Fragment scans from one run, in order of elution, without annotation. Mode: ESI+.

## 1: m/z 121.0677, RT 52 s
52.005 ; intensité 117
52.999 ; intensité 184
55.041 ; intensité 111
55.921 ; intensité 127
56.921 ; intensité 70
59.053 ; intensité 249
60.971 ; intensité 30
62.975 ; intensité 96
67.015 ; intensité 999
74.904 ; intensité 84
78.028 ; intensité 49
79.033 ; intensité 147
92.033 ; intensité 70
94.023 ; intensité 268
97.063 ; intensité 187

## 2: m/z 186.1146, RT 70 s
51.023 ; intensité 52
56.941 ; intensité 38
64.001 ; intensité 62
77.037 ; intensité 238
78.034 ; intensité 53
103.056 ; intensité 172
104.058 ; intensité 32
128.052 ; intensité 36
129.068 ; intensité 65
130.065 ; intensité 999
131.066 ; intensité 122
143.072 ; intensité 65
144.080 ; intensité 41
156.065 ; intensité 69
168.084 ; intensité 37
169.078 ; intensité 87
170.085 ; intensité 40
173.105 ; intensité 71

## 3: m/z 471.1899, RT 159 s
57.070 ; intensité 56
81.069 ; intensité 138
174.070 ; intensité 76
175.108 ; intensité 96
247.127 ; intensité 999
247.933 ; intensité 34
248.130 ; intensité 211
453.187 ; intensité 50
471.188 ; intensité 105

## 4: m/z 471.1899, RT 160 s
89.057 ; intensité 76
105.028 ; intensité 123
118.085 ; intensité 83
121.098 ; intensité 50
171.109 ; intensité 37
247.129 ; intensité 999
248.130 ; intensité 68
249.132 ; intensité 115

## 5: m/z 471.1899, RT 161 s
60.053 ; intensité 175
81.035 ; intensité 128
99.084 ; intensité 34
103.035 ; intensité 78
116.976 ; intensité 100
149.135 ; intensité 75
210.112 ; intensité 62
238.128 ; intensité 50
247.131 ; intensité 999
247.764 ; intensité 41
248.104 ; intensité 33
249.133 ; intensité 88
369.125 ; intensité 37
412.304 ; intensité 42
471.190 ; intensité 174

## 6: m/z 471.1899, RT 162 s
70.073 ; intensité 297
81.069 ; intensité 75
93.068 ; intensité 89
159.076 ; intensité 80
178.105 ; intensité 307
187.037 ; intensité 115
190.100 ; intensité 153
195.060 ; intensité 73
195.113 ; intensité 80
196.176 ; intensité 95
204.052 ; intensité 146
204.106 ; intensité 82
247.133 ; intensité 999
248.142 ; intensité 143
275.023 ; intensité 112
279.164 ; intensité 104
412.300 ; intensité 65
453.171 ; intensité 71

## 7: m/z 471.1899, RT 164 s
81.066 ; intensité 123
93.067 ; intensité 105
194.056 ; intensité 99
196.065 ; intensité 70
243.143 ; intensité 53
247.128 ; intensité 999
248.128 ; intensité 126
249.120 ; intensité 35
312.183 ; intensité 53
343.278 ; intensité 35
453.196 ; intensité 64
471.188 ; intensité 260

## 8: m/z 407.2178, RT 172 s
55.054 ; intensité 378
68.025 ; intensité 151
80.021 ; intensité 235
105.069 ; intensité 144
107.088 ; intensité 206
115.079 ; intensité 219
121.098 ; intensité 129
134.101 ; intensité 135
154.130 ; intensité 292
171.125 ; intensité 294
172.001 ; intensité 95
181.064 ; intensité 192
185.130 ; intensité 219
187.968 ; intensité 160
231.874 ; intensité 99
233.114 ; intensité 999
234.118 ; intensité 515
334.218 ; intensité 108

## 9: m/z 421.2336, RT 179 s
55.052 ; intensité 47
57.071 ; intensité 186
96.042 ; intensité 82
109.005 ; intensité 120
210.141 ; intensité 56
247.130 ; intensité 999
248.136 ; intensité 302
249.135 ; intensité 66
279.199 ; intensité 41
303.292 ; intensité 56
376.257 ; intensité 51
379.177 ; intensité 66

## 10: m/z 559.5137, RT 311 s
59.047 ; intensité 79
89.056 ; intensité 27
137.134 ; intensité 25
203.143 ; intensité 15
221.108 ; intensité 13
322.309 ; intensité 36
388.258 ; intensité 9
469.360 ; intensité 64
473.287 ; intensité 42
478.429 ; intensité 23
513.374 ; intensité 17
515.357 ; intensité 22
516.326 ; intensité 47
557.140 ; intensité 7
557.238 ; intensité 27
559.515 ; intensité 999

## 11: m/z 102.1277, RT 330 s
58.066 ; intensité 999

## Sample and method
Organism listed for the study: Marine sponges, algae and tunicates
Study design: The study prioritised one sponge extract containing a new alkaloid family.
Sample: material: marine sponge n-BuOH extract; extract: n-BuOH partition of EtOH extract; method: UPLC-QTOF MS/MS, Agilent 6545
Dataset: Marine Specimens Lab
Accession: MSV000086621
